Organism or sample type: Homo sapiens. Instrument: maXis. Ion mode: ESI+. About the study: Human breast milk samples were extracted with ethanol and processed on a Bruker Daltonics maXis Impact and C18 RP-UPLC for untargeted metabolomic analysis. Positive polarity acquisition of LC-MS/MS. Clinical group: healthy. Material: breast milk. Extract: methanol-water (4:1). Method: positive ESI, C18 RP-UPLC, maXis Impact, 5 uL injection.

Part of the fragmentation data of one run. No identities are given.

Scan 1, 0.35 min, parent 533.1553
182.0326 9
191.0386 36
200.0441 23
261.0304 8
263.0595 20
272.0637 46
279.0378 6
281.0722 22
321.0508 12
344.0854 15
353.0922 40
362.0967 100
363.1022 6
381.0685 4

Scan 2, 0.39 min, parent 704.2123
145.0497 4
163.0598 13
272.0658 3
325.1119 5
353.0918 6
362.0966 34
363.1001 3
365.1055 100
366.1080 6

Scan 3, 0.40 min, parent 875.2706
353.0922 4
362.0963 100
363.0981 7
533.1541 11
533.6575 4

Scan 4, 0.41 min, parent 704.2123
145.0487 4
163.0598 13
272.0651 3
325.1117 5
353.0903 7
362.0963 36
363.0979 4
365.1052 100
366.1082 5

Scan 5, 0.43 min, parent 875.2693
353.0901 4
362.0960 100
363.1004 10
533.1539 14
533.6548 5
534.1547 2

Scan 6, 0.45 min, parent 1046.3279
163.0611 3
325.1127 5
343.1207 3
362.0962 100
363.0994 9
364.0911 2
365.1037 13
533.1542 43
533.6564 20
534.1542 6

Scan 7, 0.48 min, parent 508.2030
103.0535 3
120.0805 100
121.0840 13
131.0514 3
138.0542 3
149.0587 7
166.0861 73
167.0894 7
168.0636 4
182.0322 3
365.1071 7

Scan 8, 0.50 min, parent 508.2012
107.0510 2
120.0804 100
121.0831 9
149.0573 6
166.0864 73
167.0911 6
365.1065 10

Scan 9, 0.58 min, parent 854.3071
126.0613 4
138.0554 8
166.0859 10
168.0641 18
186.0753 11
204.0875 42
205.0919 11
365.1071 12
366.1364 19
367.1380 5
511.1656 100
512.1661 23
513.1707 5
513.2040 4

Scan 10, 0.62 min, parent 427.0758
170.9972 25
177.0074 11
189.0047 11
191.0391 11
194.9968 11
195.0212 13
201.0091 24
203.0238 12
219.0147 15
237.0326 10
261.0302 48
279.0391 100
280.0336 8
365.1079 8

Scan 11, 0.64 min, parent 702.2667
127.0384 3
145.0486 14
163.0599 32
263.0584 4
272.0661 12
281.0669 6
325.1122 13
343.1192 3
344.0833 3
353.0949 12
357.2144 8
362.0963 100
363.0965 6
365.1043 15

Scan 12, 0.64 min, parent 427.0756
110.9731 6
152.9915 7
158.9958 11
170.9917 8
185.0095 9
194.9958 12
201.0097 20
219.0204 11
220.0202 6
245.0510 5
261.0264 39
279.0386 100
280.0403 7
362.0915 9

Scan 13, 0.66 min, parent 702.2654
145.0493 6
163.0595 21
191.0371 2
263.0567 4
272.0621 7
281.0677 4
325.1146 9
326.1185 3
344.0861 8
353.0907 10
357.2137 5
362.0965 100
363.0974 5
365.1076 23

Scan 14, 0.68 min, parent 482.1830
109.0334 7
140.0679 100
144.0609 7
161.0119 8
184.9961 7
191.0107 8
201.0195 9
202.9245 8
205.0260 10
243.9678 7
261.0277 8
263.0574 10
366.1142 8
394.9894 8

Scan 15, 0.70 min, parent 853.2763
138.0565 10
168.0644 12
186.0727 8
204.0874 56
271.0513 6
271.9701 6
350.1537 7
362.1006 8
365.1057 28
366.1405 7
397.0501 7
511.1636 100
512.1696 27
513.1676 15

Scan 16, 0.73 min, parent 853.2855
163.0621 7
168.0646 21
186.0721 11
204.0853 27
232.1630 8
365.1039 42
366.1331 10
387.4462 9
435.1061 7
438.0624 8
511.1658 100
512.1707 13
512.1935 14
596.1124 9

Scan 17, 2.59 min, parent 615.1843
236.0499 2
301.0725 10
302.0764 5
337.1042 100
338.1096 23
339.1106 3
404.7399 2
469.5688 3

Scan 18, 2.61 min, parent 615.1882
140.0725 4
298.0453 4
301.0725 17
307.0370 3
323.0553 5
325.0651 3
337.1029 100
338.1100 13
339.1120 4
365.1124 3
402.4662 3
446.9708 3
450.2286 3
459.3951 3

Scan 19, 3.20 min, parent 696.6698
173.1252 41
199.0726 33
217.0819 50
231.0996 39
310.1740 60
387.2022 44
413.2008 34
439.2224 46
458.7387 34
500.2835 48
540.2694 65
629.3199 100
630.3248 40
688.3589 33

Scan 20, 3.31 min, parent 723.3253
102.0562 31
136.0758 36
183.1495 100
199.0750 29
211.1446 33
226.1598 32
227.1148 31
477.2269 31
540.2713 30
588.0164 32
588.3458 33
591.2679 31
649.7049 34
693.8027 34

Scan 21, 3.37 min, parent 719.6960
116.0690 93
129.1031 42
157.1057 49
183.1478 96
211.1420 73
240.1345 53
298.1742 41
309.1559 40
313.1528 28
371.2283 100
468.2824 54
581.3682 41
588.0146 30
668.3962 50

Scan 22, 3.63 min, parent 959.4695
183.1487 20
184.1527 6
189.1243 10
211.1437 17
212.1479 5
286.1767 100
287.1776 18
385.2432 6
764.6749 2
830.6310 3
858.6537 3
888.4156 2

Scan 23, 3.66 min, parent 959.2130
171.1122 6
183.1470 34
189.1200 7
204.0950 5
211.1426 25
212.1500 8
268.1745 5
286.1758 100
287.1772 17
370.9869 5
385.2484 6
644.0087 13
788.1226 5
841.4320 7

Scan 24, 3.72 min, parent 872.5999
129.1021 7
157.1334 38
158.1362 6
183.1501 34
185.1329 9
189.1228 12
211.1430 26
227.0665 6
240.1370 6
244.0922 19
286.1757 100
287.1768 12
385.2444 9
521.7919 6

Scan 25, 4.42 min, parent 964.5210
226.1175 100
328.1675 36
339.1999 66
454.2664 43
507.2241 44
508.2272 19
656.3799 18
732.3404 24
845.4147 27
850.4512 18
906.4959 17
906.9922 25
907.4861 21
964.5191 40

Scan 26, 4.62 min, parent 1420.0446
183.1493 64
211.1447 56
213.1655 39
226.1165 62
310.2110 100
354.1746 28
453.2449 49
552.3098 47
863.4783 32
1415.0460 54
1415.2944 44
1415.5536 26
1415.7880 33
1420.0483 42

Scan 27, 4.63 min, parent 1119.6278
183.1494 49
211.1432 52
226.1185 100
245.1266 31
268.1645 47
318.1461 52
340.1610 34
367.2332 42
410.2400 59
453.2450 51
473.2357 53
566.3278 44
578.3050 34
1038.0460 36

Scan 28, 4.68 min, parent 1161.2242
183.1492 34
198.1251 29
211.1461 49
226.1179 100
227.1251 25
326.1739 27
340.1596 30
344.1941 24
367.2345 37
410.2443 48
465.2158 30
473.2369 44
480.3133 28
1136.1031 29

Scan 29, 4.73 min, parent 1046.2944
136.0748 61
183.1487 47
211.1455 45
217.1342 42
226.1197 100
245.1279 42
268.1668 45
282.1799 35
332.1589 30
340.1608 48
410.2388 57
453.2505 29
473.2404 38
1037.5404 30

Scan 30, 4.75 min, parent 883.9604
136.0749 53
183.1495 50
198.1241 38
211.1435 40
226.1176 100
227.1047 33
233.1265 25
245.1282 29
268.1649 38
318.1427 24
340.1753 28
410.2408 26
465.2144 26
473.2367 24

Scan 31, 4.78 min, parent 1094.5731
183.1486 67
211.1432 57
226.1183 100
233.1283 43
245.1283 52
268.1661 54
324.2245 44
340.1638 43
367.2351 56
443.2957 55
473.2402 58
480.3152 53
566.3315 43
683.8737 92

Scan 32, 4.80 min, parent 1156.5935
183.1499 49
211.1451 83
226.1189 100
244.1651 51
245.1297 28
268.1638 34
318.1438 38
340.1614 50
410.2394 43
453.2429 44
473.2374 32
566.3311 29
578.2949 30
584.3093 38

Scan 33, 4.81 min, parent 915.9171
115.0887 19
129.1009 25
136.0761 21
183.1489 46
198.1246 26
211.1447 48
226.1170 100
268.1655 29
340.1617 25
344.1956 27
410.2401 27
473.2386 21
480.3199 21
889.5471 21

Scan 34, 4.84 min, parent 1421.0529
112.1102 27
183.1489 26
211.1797 100
239.1756 68
240.1789 28
336.2249 91
337.2308 33
421.3234 27
449.3126 55
450.3128 21
454.2470 19
552.3115 36
784.9379 20
1143.6504 24

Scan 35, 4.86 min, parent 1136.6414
183.1493 43
205.1173 23
211.1795 97
226.1168 49
239.1745 100
240.1761 28
336.2276 77
354.1755 34
426.2351 33
449.3092 52
453.2485 31
552.3140 29
784.9363 27
862.4813 31

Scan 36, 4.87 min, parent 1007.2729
183.1499 45
211.1433 61
226.1179 100
245.1264 39
268.1650 50
340.1626 51
367.2310 23
410.2489 29
465.2198 25
473.2419 22
566.3256 28
578.2969 35
584.3029 32
776.4594 23

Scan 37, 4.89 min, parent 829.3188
120.0797 33
136.0750 52
169.0969 39
183.1476 85
211.1426 56
226.1172 100
227.1006 37
244.1642 46
268.1635 48
282.1821 36
340.1872 38
453.2439 37
473.2419 41
600.2668 31

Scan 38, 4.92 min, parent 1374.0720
183.1467 46
198.1227 18
211.1443 31
226.1184 100
323.1710 26
327.1665 21
408.2585 26
436.2544 64
470.2446 24
511.2884 28
598.2977 23
624.3723 41
697.3674 20
1059.6221 27

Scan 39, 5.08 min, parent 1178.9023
183.1483 23
198.1257 15
211.1422 26
226.1179 100
268.1651 16
323.1718 26
327.1681 15
341.1812 69
436.2545 28
511.2883 19
598.3106 14
624.3734 19
905.4832 16
1059.6178 21

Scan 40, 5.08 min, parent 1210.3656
136.0741 28
183.1501 64
198.1227 34
211.1449 64
217.1330 27
226.1175 100
245.1293 32
268.1706 25
309.1584 31
327.1678 31
410.2423 29
436.2523 38
453.2451 39
624.3745 26

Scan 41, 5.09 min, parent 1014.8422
110.0717 17
183.1490 35
198.1248 19
211.1438 45
226.1184 100
323.1713 27
327.1684 16
354.1760 16
436.2543 27
470.2442 20
507.2214 16
511.2878 20
624.3677 19
640.3707 17

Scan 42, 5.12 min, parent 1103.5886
169.0946 19
183.1482 50
198.1240 25
211.1420 53
226.1185 100
310.2139 21
354.1759 19
410.2347 19
436.2556 24
437.2462 19
453.2449 20
511.2877 28
572.3276 19
598.2955 24

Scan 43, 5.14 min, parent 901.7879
110.0713 20
169.1315 28
183.1499 51
205.1184 18
211.1452 38
212.1471 21
217.1400 21
226.1173 100
226.1538 18
245.1260 19
323.1750 31
354.1728 23
436.2523 21
624.3746 29

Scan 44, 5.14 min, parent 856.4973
169.1324 25
183.1489 38
197.1264 18
211.1441 30
226.1187 100
226.1555 19
243.1436 19
286.1384 17
323.1721 22
327.1654 24
354.1784 43
436.2527 28
583.8372 17
640.3790 17

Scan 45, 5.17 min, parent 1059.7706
136.0776 17
183.1483 36
198.1205 16
211.1414 46
226.1184 100
226.1572 18
227.1204 19
268.1294 23
323.1717 19
436.2491 16
437.2571 17
453.2465 22
511.2901 21
889.5301 17

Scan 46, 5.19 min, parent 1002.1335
183.1511 41
185.0908 33
211.1449 52
226.1181 100
268.1279 46
286.1381 36
323.1690 35
354.1787 22
371.2263 24
381.2129 33
399.2207 30
436.2520 34
511.2849 38
624.3702 28

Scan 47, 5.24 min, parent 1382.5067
169.0959 57
226.1182 100
268.1641 63
410.2404 47
480.3194 46
566.3280 42
578.3066 42
584.3040 40
736.3723 38
1284.6931 38
1285.6942 38
1363.7235 88
1364.7441 66
1365.7430 46

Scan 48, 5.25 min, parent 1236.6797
183.1482 19
185.0921 16
198.1232 17
226.1212 87
227.1254 21
268.1241 18
286.1396 23
323.1739 24
327.1714 24
341.1802 100
381.2134 21
399.2253 17
436.2555 29
1059.6180 20

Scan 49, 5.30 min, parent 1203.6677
136.0773 20
183.1480 36
211.1424 43
226.1187 100
226.1568 19
268.1633 26
318.1400 21
323.1711 33
436.2556 25
453.2413 27
473.7729 22
511.2935 19
624.3716 23
862.4815 21

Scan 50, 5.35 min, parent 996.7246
169.1298 16
183.1488 45
198.1224 23
211.1436 62
226.1195 100
268.1625 19
323.1715 39
325.1846 19
327.1649 23
354.1785 24
436.2503 17
453.2510 21
862.4667 20
947.5438 18

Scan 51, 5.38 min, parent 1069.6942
183.1485 55
205.1208 19
211.1434 49
226.1168 100
323.1694 19
339.2002 18
354.1769 21
436.2530 30
453.2433 21
507.2214 21
511.2960 26
578.3275 21
598.2980 19
624.3709 30

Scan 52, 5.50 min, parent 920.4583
183.1481 38
197.1262 23
198.1211 21
211.1449 56
226.1198 100
309.1551 23
323.1695 38
339.2017 23
354.1805 22
436.2538 49
453.2462 19
507.2210 21
511.2820 20
753.4431 23

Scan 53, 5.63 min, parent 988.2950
136.0784 21
169.1317 17
183.1486 56
211.1451 25
226.1176 100
227.1248 19
323.1718 33
354.1828 18
470.2397 26
598.3000 17
624.3655 35
640.3986 21
660.8768 17
889.5226 16

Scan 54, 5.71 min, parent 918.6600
101.0722 30
169.1377 15
183.1519 25
198.1251 19
211.1474 16
226.1188 100
257.1183 13
323.1748 23
327.1678 22
465.2120 14
507.2285 13
640.3831 21
640.8759 15
697.3658 21

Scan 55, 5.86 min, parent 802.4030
110.0709 5
122.0580 5
152.0635 6
220.0380 28
221.0358 5
226.1207 13
263.2362 6
268.0581 7
337.2730 100
338.2739 23
556.3079 16
557.2999 5
666.3425 5
766.3610 6

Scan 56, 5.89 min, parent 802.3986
102.0498 6
204.0460 6
220.0337 28
221.0355 10
263.2371 6
268.0531 7
286.0669 7
337.2738 100
338.2754 22
389.2276 5
430.1065 8
466.1316 5
556.3018 7
605.1812 5

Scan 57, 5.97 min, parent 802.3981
122.0578 14
140.0695 14
152.0699 20
170.0813 16
220.0362 21
294.0723 11
337.2720 100
338.2773 23
538.2914 20
539.3021 10
556.3038 81
557.3011 30
586.3104 17
766.3638 13

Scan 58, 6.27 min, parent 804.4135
170.0831 15
184.0744 18
226.1219 11
339.2873 100
340.2914 24
380.2275 11
392.8884 9
496.4337 9
540.3143 14
558.3138 38
559.3420 23
588.3237 24
606.3311 10
768.3972 9

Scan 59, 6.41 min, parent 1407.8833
84.0807 17
86.0987 17
129.1008 46
136.0731 23
227.1001 25
228.1352 13
240.1351 13
276.1350 20
301.1445 13
1388.0391 14
1404.6031 19
1404.8765 17
1406.3009 16
1407.8959 100

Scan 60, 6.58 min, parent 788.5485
109.0267 8
184.0718 100
185.0775 5
350.2625 7
437.0341 5
437.2772 8
603.5364 13
604.5408 9
605.5527 13
613.0286 5
669.4590 5
682.8997 5
683.4054 5
786.5812 8
